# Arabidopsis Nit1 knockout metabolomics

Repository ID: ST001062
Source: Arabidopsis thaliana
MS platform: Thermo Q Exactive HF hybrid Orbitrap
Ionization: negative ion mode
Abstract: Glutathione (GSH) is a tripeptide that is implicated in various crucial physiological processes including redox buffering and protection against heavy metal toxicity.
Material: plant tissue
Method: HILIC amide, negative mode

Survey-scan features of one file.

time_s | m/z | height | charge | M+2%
361 | 84.7690 | 1.9e6 | - | -
361 | 208.0372 | 1.8e6 | - | -
361 | 438.9976 | 1.6e6 | 1 | -
361 | 787.1350 | 1.2e6 | 1 | -
361 | 285.0011 | 7.6e5 | - | -
361 | 259.0130 | 7.4e5 | - | -
361 | 545.0223 | 7.2e5 | - | -
361 | 379.9426 | 6.7e5 | - | -
361 | 85.0186 | 5.7e5 | - | -
361 | 163.0391 | 4.8e5 | - | -
361 | 320.9590 | 4.5e5 | - | -
361 | 179.0706 | 4.3e5 | - | -
361 | 169.7881 | 2.6e5 | - | -
361 | 85.0202 | 2.5e5 | - | -
361 | 112.0143 | 2.3e5 | - | -
361 | 527.0110 | 2.5e6 | 1 | -
361 | 164.0469 | 1.9e6 | 1 | -
361 | 111.7632 | 1.8e6 | - | -
361 | 121.0283 | 1.4e6 | 1 | -
361 | 98.9547 | 1.2e6 | - | -
361 | 111.7658 | 8.8e5 | - | -
361 | 75.4618 | 8.7e5 | - | -
361 | 895.1165 | 3.7e5 | - | -
361 | 95.9512 | 3.6e5 | - | -
361 | 205.0437 | 3.2e5 | - | -
361 | 98.9631 | 3.1e5 | - | -
361 | 97.9582 | 2.9e5 | - | -
361 | 519.0997 | 2.8e5 | - | -
361 | 337.3570 | 2.5e5 | - | -
361 | 68.0062 | 2.4e5 | - | -
361 | 513.0890 | 2.4e5 | - | -
362 | 372.0432 | 9.4e5 | - | -
363 | 339.0909 | 1.3e6 | - | -
363 | 223.0708 | 1.0e6 | - | -
363 | 193.0134 | 6.2e5 | - | -
363 | 675.1063 | 4.8e5 | - | -
363 | 75.4632 | 2.6e5 | - | -
363 | 187.9411 | 2.4e5 | - | -
364 | 369.0826 | 5.8e5 | 1 | -
364 | 207.0295 | 5.3e5 | - | -
364 | 430.0811 | 4.3e5 | - | -
364 | 222.9972 | 4.1e5 | - | -
364 | 339.0337 | 3.3e5 | - | -
364 | 75.5733 | 2.1e5 | - | -
364 | 129.0182 | 1.0e6 | - | -
364 | 231.9315 | 8.1e5 | - | -
364 | 701.1348 | 5.1e5 | 1 | -
364 | 818.2360 | 2.3e5 | - | -
364 | 337.3625 | 1.9e5 | - | -
364 | 340.7949 | 1.9e5 | - | -
364 | 340.0562 | 1.8e5 | - | -
364 | 100.9324 | 7.3e5 | - | -
364 | 717.1092 | 5.2e5 | - | -
364 | 469.2557 | 3.4e5 | - | -
364 | 439.1612 | 3.2e5 | - | -
364 | 423.0338 | 2.9e5 | - | -
365 | 270.9768 | 2.5e5 | - | -
365 | 535.1463 | 3.8e5 | 1 | -
365 | 407.0598 | 3.1e5 | - | -
365 | 323.0882 | 3.1e5 | - | -
366 | 361.1146 | 2.3e5 | - | -
367 | 91.0024 | 1.8e6 | 1 | -
367 | 188.0346 | 2.9e5 | - | -
367 | 128.9584 | 2.2e5 | - | -
367 | 132.8667 | 4.2e5 | - | -
368 | 112.9867 | 4.2e5 | - | -
368 | 418.0853 | 3.9e5 | 1 | -
368 | 195.0505 | 2.3e5 | - | -
368 | 89.0232 | 4.9e5 | - | -
368 | 133.0495 | 4.4e5 | - | -
369 | 237.0082 | 1.8e5 | - | -
369 | 223.0247 | 1.7e6 | 1 | 1
369 | 142.9976 | 1.3e6 | - | -
369 | 111.0076 | 5.5e5 | - | -
369 | 101.0232 | 4.0e5 | - | -
369 | 242.0153 | 2.2e5 | - | -
369 | 72.9918 | 2.0e5 | - | -
369 | 583.1609 | 1.9e5 | - | -
369 | 103.0025 | 1.9e5 | - | -
369 | 224.0046 | 1.8e5 | - | -
370 | 124.9829 | 5.0e5 | - | -
370 | 306.0766 | 3.7e5 | - | -
370 | 184.0317 | 2.9e5 | - | -
370 | 279.0577 | 1.8e5 | - | -
370 | 267.0739 | 1.9e5 | - | -
371 | 345.1094 | 3.6e5 | 1 | -
371 | 500.1569 | 4.4e5 | 1 | -
372 | 101.0232 | 4.5e5 | - | -
372 | 132.8668 | 4.3e5 | - | -
372 | 128.9585 | 2.8e5 | - | -
372 | 149.0446 | 2.7e5 | - | -
372 | 341.1243 | 1.3e6 | 1 | 2
372 | 99.0075 | 1.2e6 | - | -
372 | 111.0076 | 6.0e5 | - | -
372 | 424.0504 | 5.8e5 | - | -
372 | 179.0554 | 5.6e5 | - | -
372 | 242.0517 | 5.0e5 | 1 | -
372 | 373.1505 | 4.2e5 | 1 | -
372 | 215.0324 | 3.7e5 | 1 | -
372 | 116.9274 | 3.5e5 | - | -
372 | 100.0028 | 2.8e5 | - | -
372 | 113.0232 | 2.3e5 | - | -
372 | 523.1482 | 2.1e5 | - | -
372 | 440.0240 | 5.2e5 | 1 | 9
372 | 115.0024 | 4.0e5 | - | -
373 | 89.0232 | 5.2e5 | 1 | -
373 | 217.0351 | 5.0e5 | 1 | -
373 | 357.1195 | 4.7e5 | 1 | -
374 | 151.0391 | 2.8e5 | 1 | -
374 | 236.0562 | 2.0e5 | 1 | -
374 | 195.0289 | 1.9e5 | - | -
374 | 283.1036 | 1.9e6 | 1 | -
374 | 338.0885 | 1.8e6 | 1 | -
374 | 401.0842 | 1.7e6 | 1 | 3
374 | 678.1689 | 1.1e6 | - | -
374 | 384.0940 | 3.9e5 | 1 | -
374 | 533.1449 | 3.7e5 | - | -
374 | 374.0649 | 1.9e5 | - | -
375 | 194.0487 | 2.3e6 | - | -
375 | 241.8988 | 4.7e5 | - | -
375 | 100.9324 | 6.8e5 | - | -
375 | 534.1290 | 2.3e5 | - | -
375 | 386.0766 | 1.8e5 | - | -
376 | 146.9650 | 6.1e5 | - | -
376 | 116.9274 | 3.2e5 | - | -
376 | 675.1063 | 2.0e5 | 1 | -
377 | 398.0214 | 6.7e5 | 1 | -
377 | 535.1464 | 1.1e6 | 1 | 6
378 | 91.0024 | 1.9e6 | - | -
379 | 146.9650 | 7.9e5 | - | -
379 | 112.9844 | 4.2e5 | - | -
379 | 506.1221 | 3.0e5 | - | -
379 | 112.9865 | 3.7e5 | - | -
379 | 116.9274 | 3.2e5 | - | -
380 | 391.0999 | 1.1e6 | 1 | -
380 | 374.1096 | 5.3e5 | 1 | -
380 | 256.0196 | 3.9e5 | - | -
380 | 101.0232 | 3.8e5 | 1 | -
380 | 309.0619 | 3.8e5 | 1 | -
380 | 668.1847 | 2.8e5 | 1 | -
380 | 166.0501 | 2.8e5 | - | -
380 | 364.0810 | 2.2e5 | - | -
380 | 142.9976 | 1.2e6 | - | -
380 | 146.9650 | 1.0e6 | - | -
380 | 175.0240 | 6.2e5 | 1 | -
380 | 241.8989 | 6.2e5 | - | -
380 | 133.0496 | 5.5e5 | - | -
380 | 193.0500 | 2.5e5 | 1 | -
380 | 361.1145 | 1.9e5 | 1 | -
381 | 111.0076 | 5.7e5 | - | -
381 | 808.2328 | 5.1e5 | 1 | -
381 | 132.8671 | 3.9e5 | - | -
381 | 514.1570 | 1.9e6 | 1 | 6
381 | 504.1285 | 8.6e5 | 1 | -
381 | 468.1513 | 8.2e5 | 1 | -
382 | 100.9325 | 6.4e5 | - | -
382 | 139.9835 | 2.1e5 | - | -
383 | 427.1978 | 2.2e5 | 1 | -
383 | 63.5035 | 2.0e5 | - | -
383 | 132.8668 | 4.6e5 | - | -
383 | 101.0232 | 3.8e5 | - | -
383 | 116.9274 | 3.2e5 | - | -
383 | 617.2628 | 3.1e5 | 1 | 5
384 | 119.9458 | 1.8e5 | - | -
385 | 185.0310 | 8.2e5 | 1 | -
385 | 291.0334 | 5.9e5 | - | -
385 | 142.0248 | 2.5e5 | - | -
386 | 335.1352 | 1.8e5 | 1 | -
386 | 144.0292 | 5.6e5 | - | -
387 | 236.0047 | 2.6e6 | - | -
387 | 330.0469 | 2.6e6 | 1 | -
387 | 146.9650 | 1.4e6 | - | -
387 | 255.0188 | 1.3e6 | - | -
387 | 323.1350 | 1.2e6 | 1 | -
387 | 384.1151 | 7.4e5 | 1 | -
387 | 100.9324 | 6.9e5 | - | -
387 | 568.1177 | 6.4e5 | 1 | 6
387 | 112.9850 | 5.1e5 | - | -
387 | 116.9274 | 3.6e5 | - | -
387 | 229.0406 | 3.6e5 | - | -
387 | 500.1567 | 3.1e5 | 1 | -
387 | 128.9585 | 2.9e5 | - | -
387 | 277.1295 | 2.2e5 | 1 | -
387 | 351.1200 | 2.1e5 | - | -
387 | 336.0576 | 5.5e5 | 1 | -
387 | 101.0232 | 3.9e5 | - | -
387 | 414.1158 | 1.8e5 | - | -
390 | 111.0076 | 4.9e5 | - | -
391 | 133.0495 | 6.8e5 | - | -
391 | 369.0829 | 4.8e5 | 1 | -
391 | 119.9458 | 2.6e5 | - | -
391 | 264.0878 | 2.1e5 | - | -
391 | 99.0076 | 1.0e6 | - | -
391 | 162.9390 | 3.9e5 | - | -
392 | 146.9649 | 2.3e6 | - | -
392 | 182.0313 | 3.1e5 | - | -
392 | 119.9458 | 3.0e5 | - | -
393 | 247.0724 | 1.0e6 | 1 | -
393 | 310.0683 | 4.3e5 | - | -
393 | 285.0617 | 1.8e6 | 1 | -
